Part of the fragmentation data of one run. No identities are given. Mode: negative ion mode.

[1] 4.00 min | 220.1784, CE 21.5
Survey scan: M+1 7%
69.928(1061);
71.049(132);
143.898(114);
158.885(249);
159.882(124);
159.893(316);
160.892(239);
175.860(237);
185.792(102);
187.888(467);
188.886(349);
201.866(176);
215.845(268);
220.178(10000)

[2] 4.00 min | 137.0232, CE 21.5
93.033(9461);
137.023(10000)

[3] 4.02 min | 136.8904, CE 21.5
93.033(668);
99.924(119);
136.890(10000)

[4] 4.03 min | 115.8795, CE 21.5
99.924(10000);
115.876(479)

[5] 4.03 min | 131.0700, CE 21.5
85.064(1086);
87.044(3486);
98.938(671);
99.924(4041);
113.925(10000);
131.070(2491)

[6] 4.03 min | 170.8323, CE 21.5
59.012(845);
77.055(705);
127.075(10000);
127.112(1696);
170.832(8286)

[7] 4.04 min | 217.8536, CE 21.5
97.111(427);
127.869(592);
200.851(1924);
217.853(10000)

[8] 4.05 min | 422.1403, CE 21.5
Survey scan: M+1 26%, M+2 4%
99.924(7832);
100.932(2261);
115.919(5435);
116.927(837);
144.922(5835);
359.131(432);
377.142(10000)

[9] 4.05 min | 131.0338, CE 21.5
64.916(447);
69.033(615);
85.065(1141);
87.044(2979);
98.938(754);
99.924(2903);
113.023(429);
113.925(10000);
131.034(1035)

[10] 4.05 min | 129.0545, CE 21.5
84.937(3083);
84.983(2363);
85.028(6030);
99.924(10000);
101.023(1987);
129.055(4878)

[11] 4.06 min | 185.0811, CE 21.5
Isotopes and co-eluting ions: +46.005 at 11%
71.045(2620);
71.049(895);
116.927(722);
123.080(1235);
125.096(2529);
138.890(900);
139.888(747);
140.867(848);
140.899(2054);
141.091(10000);
156.894(3560);
185.081(7129)

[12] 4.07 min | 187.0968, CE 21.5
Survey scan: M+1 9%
113.925(183);
125.096(4529);
126.099(374);
142.897(254);
143.898(303);
158.892(312);
159.893(376);
187.097(10000)

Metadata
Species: Solanum lycopersicum
Acquired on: Thermo Q Exactive Plus Orbitrap
Extract: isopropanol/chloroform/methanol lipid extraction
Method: C30 reversed phase, negative mode
Treatment: hypoxia (48 h waterlogging)
Strain: Moneymaker
Material: roots
Run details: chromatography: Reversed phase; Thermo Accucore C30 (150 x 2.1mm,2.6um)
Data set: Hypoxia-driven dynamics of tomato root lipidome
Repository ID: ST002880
